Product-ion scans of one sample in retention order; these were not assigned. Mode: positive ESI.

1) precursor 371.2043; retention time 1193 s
73.048	268
101.061	28
111.045	21
129.055	55
133.015	26
147.064	35
149.045	39
178.964	51
191.000	34
205.016	32
206.993	36
207.033	44
222.936	90
248.988	158
250.966	449
265.021	130
266.998	999
268.978	42
281.048	206
285.006	26
339.045	26
355.070	426
371.208	63

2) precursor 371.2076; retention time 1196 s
73.049	298
111.043	27
129.057	46
133.012	41
147.065	33
149.043	41
178.962	41
191.000	32
192.981	21
205.014	36
206.993	31
207.034	59
222.935	96
248.988	184
250.967	485
265.020	117
266.999	999
268.977	61
281.052	188
285.008	41
355.069	395
371.204	52

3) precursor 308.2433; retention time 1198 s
56.963	55
57.072	275
59.052	224
72.944	373
84.959	469
110.953	153
132.885	335
139.009	343
157.126	365
171.122	999
174.875	433
197.969	307
202.892	311
210.993	423
248.964	574
266.881	357
291.207	124

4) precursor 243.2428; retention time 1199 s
55.937	38
56.969	193
72.083	456
72.938	131
81.074	276
84.955	47
95.086	50
113.962	218
116.999	55
155.139	255
160.988	195
226.217	999

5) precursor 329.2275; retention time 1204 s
56.968	93
80.974	168
98.985	999
174.988	160
176.986	45

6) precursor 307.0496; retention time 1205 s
56.968	109
57.073	207
71.087	268
82.991	999
84.962	612
98.973	459
110.983	198
113.868	169
140.916	377
144.889	139
145.005	104
145.028	243
149.020	106
154.983	144
171.015	151
171.984	946
172.862	209
177.039	115
177.055	173
184.940	196
184.987	275
192.886	361
199.971	367
205.077	971
214.954	127
219.850	385
219.873	171
220.172	257
232.064	110
233.062	176
246.020	407
247.005	136
261.065	303
261.145	420
279.177	145
307.048	303

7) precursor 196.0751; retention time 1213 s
51.944	404
53.042	102
53.942	51
55.058	156
55.939	314
56.963	106
56.970	317
67.938	635
68.949	116
71.953	356
72.939	501
74.937	61
77.041	369
80.048	188
81.075	252
85.949	130
95.083	137
107.041	145
113.941	299
118.918	611
132.899	999
132.907	202
133.910	324
136.077	327
136.900	328
136.930	246
137.050	82
143.072	168
149.905	343
150.092	343
164.900	90
165.901	90

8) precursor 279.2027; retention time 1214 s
57.074	22
65.042	38
93.034	41
121.029	85
149.023	999
173.050	23
201.046	134

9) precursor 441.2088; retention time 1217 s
171.007	736
315.161	999

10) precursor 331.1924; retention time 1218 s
79.055	37
84.959	76
98.982	999
156.891	286
174.988	109
182.923	56
195.040	230
295.029	565
313.024	743

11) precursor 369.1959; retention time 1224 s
56.967	141
137.024	55
139.010	55
149.020	114
195.076	261
207.066	403
211.062	543
211.072	136
217.093	69
223.100	105
251.094	999
333.159	511
333.184	426
351.202	437

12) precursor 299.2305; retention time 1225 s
73.052	35
205.017	116
209.028	999
250.978	354
250.989	386
265.011	132
267.016	465
267.035	133
281.060	273
283.050	479

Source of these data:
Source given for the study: vinegar
MS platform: Agilent 5977B,  TripleTOF5600
Material: commercial vinegar
Title: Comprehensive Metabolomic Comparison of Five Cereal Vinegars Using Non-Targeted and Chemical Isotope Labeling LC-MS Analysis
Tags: GC-MS, LC-MS
